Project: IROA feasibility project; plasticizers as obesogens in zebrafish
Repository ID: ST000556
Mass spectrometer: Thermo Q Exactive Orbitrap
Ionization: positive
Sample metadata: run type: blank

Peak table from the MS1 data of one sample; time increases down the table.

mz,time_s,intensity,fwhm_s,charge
203.111,568,2.3e4,4,-
184.624,568,1.8e4,3,-
389.251,568,6.5e4,5,1
103.507,568,1.9e4,5,-
83.517,569,9.4e4,2,-
384.295,569,7.9e4,4,1
367.269,569,6.3e4,5,1
83.037,569,5.9e4,5,-
143.552,569,1.7e4,4,-
345.227,569,9.9e4,2,1
239.125,569,6.4e4,5,1
72.009,569,4.2e4,25,-
130.492,569,3.0e4,16,-
183.101,569,2.8e4,7,-
216.159,569,2.4e4,2,-
198.149,569,1.7e4,2,-
205.083,569,1.7e4,4,-
153.054,569,1.7e4,3,-
77.999,569,4.8e4,15,-
212.604,569,4.2e4,3,-
367.209,569,2.2e4,5,-
155.059,569,3.8e4,6,-
83.536,570,8.6e4,4,-
175.057,570,2.5e4,4,-
184.624,570,1.7e4,3,-
184.115,570,1.0e5,4,-
441.244,570,2.9e4,2,-
309.205,570,1.6e4,2,-
95.044,570,1.3e5,236,-
73.532,570,8.5e4,4,-
89.008,570,2.2e4,2,-
90.506,571,7.3e4,3,-
99.080,571,1.9e4,7,-
211.095,571,1.8e4,3,-
115.050,571,1.6e4,6,-
141.091,571,8.4e4,10,-
90.008,571,1.7e4,4,-
327.217,571,6.0e4,3,1
102.061,571,1.0e5,10,-
81.014,571,2.8e4,5,-
90.549,572,1.0e5,8,-
291.195,572,2.7e4,3,-
146.499,572,2.1e4,4,-
277.141,572,1.9e4,3,-
90.507,572,7.2e4,3,-
73.532,573,8.3e4,3,-
214.122,573,4.6e4,3,-
157.122,573,2.5e4,5,-
441.244,573,2.1e4,2,-
167.107,573,2.0e4,8,-
109.022,573,1.1e5,161,-
139.111,573,2.2e4,7,-
83.536,573,8.6e4,4,-
83.037,573,6.8e4,3,-
221.114,573,1.9e4,3,-
207.123,574,3.1e4,3,-
126.005,574,2.1e4,7,-
181.122,574,2.6e4,6,-
102.006,575,1.1e5,8,-
90.503,575,9.9e4,6,-
73.532,575,7.7e4,1,-
90.507,575,6.9e4,3,-
83.037,575,5.3e4,4,-
130.159,575,5.2e4,3,-
227.128,575,2.7e4,2,-
184.123,576,5.8e4,40,-
110.009,576,2.6e4,4,-
99.505,576,2.2e4,5,-
91.524,576,1.1e5,5,-
103.061,576,2.5e4,32,-
174.185,577,1.2e5,2,1
240.193,577,1.1e5,2,1
73.532,577,8.8e4,5,-
83.517,577,8.6e4,5,-
83.536,577,8.2e4,3,-
99.505,577,2.4e4,4,-
81.502,577,2.1e4,2,-
77.999,577,3.9e4,1,-
82.519,577,3.3e4,10,-
70.514,577,5.8e4,23,-
90.436,577,1.7e4,2,-
101.926,577,1.7e4,2,-
90.549,577,1.0e5,6,-
205.083,577,4.2e4,3,-
123.080,577,4.0e4,9,-
179.106,577,3.5e4,4,-
99.557,577,2.4e4,31,-
183.101,577,2.0e4,4,-
195.100,577,1.7e4,9,-
153.091,578,2.2e4,8,-
89.008,578,2.1e4,13,-
197.117,578,2.0e4,3,-
295.151,578,2.0e4,2,-
223.169,578,2.7e4,4,-
134.991,578,1.7e4,2,-
106.992,579,2.0e4,18,-
90.507,579,7.0e4,6,-
104.532,579,5.0e4,159,-
91.528,579,3.6e4,14,-
95.546,579,1.8e4,3,-
345.226,579,5.4e4,2,1
132.531,579,2.0e4,1,-
161.096,580,1.2e5,3,1
77.999,580,4.7e4,9,-
155.504,580,3.3e4,32,-
98.008,580,1.9e4,4,-
81.014,580,2.5e4,8,-
90.503,581,9.4e4,5,-
102.063,581,7.2e4,4,-
88.509,581,2.1e4,6,-
83.517,581,8.4e4,4,-
91.505,581,3.4e4,20,-
293.135,581,2.0e4,3,-
83.037,582,6.2e4,5,-
137.096,582,2.6e4,17,-
90.506,582,6.9e4,2,-
143.106,582,5.9e4,5,-
183.065,582,2.0e4,3,-
90.549,582,9.5e4,7,-
125.096,582,5.3e4,7,-
198.128,582,3.4e4,5,-
293.171,582,2.5e4,6,-
105.021,582,1.8e4,4,-
97.028,582,1.8e4,4,-
295.150,583,4.2e4,3,-
112.520,583,3.3e4,14,-
82.519,583,3.0e4,3,-
165.054,583,3.0e4,2,-
147.564,583,2.5e4,10,-
169.086,583,2.1e4,8,-
91.524,583,1.1e5,6,-
176.107,583,6.8e4,3,-
214.122,583,6.0e4,3,-
135.554,583,5.6e4,14,-
157.122,583,2.7e4,12,-
111.080,583,2.2e4,14,-
153.127,583,2.0e4,2,-
269.136,583,2.2e4,3,-
235.093,583,1.8e4,2,-
250.200,583,4.0e4,3,-
156.110,583,1.8e4,2,-
83.517,584,8.2e4,2,-
252.090,584,1.9e4,9,-
147.062,584,1.3e5,16,-
73.532,584,7.6e4,3,-
90.507,584,6.9e4,3,-
253.141,584,2.7e4,6,-
156.067,584,1.8e4,7,-
186.109,584,2.0e4,10,-
83.536,585,7.4e4,8,-
73.532,585,8.0e4,3,-
83.517,585,8.0e4,1,-
167.107,585,2.5e4,5,-
251.162,586,4.1e4,3,-
83.517,586,8.9e4,1,-
146.499,586,2.1e4,4,-
113.059,586,1.6e4,8,-
149.059,586,8.0e4,3,-
103.037,586,7.0e4,143,-
211.169,586,2.1e4,3,-
211.096,587,7.2e4,3,-
141.127,587,3.9e4,6,-
101.926,587,1.9e4,2,-
90.436,587,1.7e4,2,-
102.062,587,8.0e4,1,-
102.509,587,3.8e4,4,-
81.014,587,2.4e4,6,-
73.532,588,8.0e4,2,-
81.014,588,2.7e4,3,-
91.524,588,1.1e5,1,-
141.071,588,5.2e4,337,-
293.135,588,2.2e4,5,-
197.117,588,4.4e4,4,-
90.550,588,4.1e4,2,-
323.145,589,1.7e4,2,-
237.109,589,1.8e4,4,-
77.998,589,4.2e4,2,-
221.115,589,2.2e4,8,-
83.037,590,7.2e4,3,-
90.506,590,7.2e4,4,-
215.127,590,3.2e4,4,-
295.150,590,2.7e4,2,-
167.576,590,1.9e4,2,-
109.101,590,9.4e4,18,-
173.117,590,7.6e4,5,-
70.514,590,4.7e4,9,-
155.106,591,1.3e5,18,-
126.005,591,1.9e4,2,-
91.524,591,1.1e5,6,-
100.014,591,2.2e4,5,-
89.008,591,1.9e4,2,-
83.536,591,7.1e4,2,-
90.506,592,6.6e4,3,-
139.111,592,4.4e4,3,-
150.559,592,3.0e4,2,-
103.507,592,2.1e4,19,-
203.127,592,1.3e5,2,1
162.067,592,9.4e4,3,2
81.015,592,2.0e4,2,-
73.532,592,8.2e4,5,-
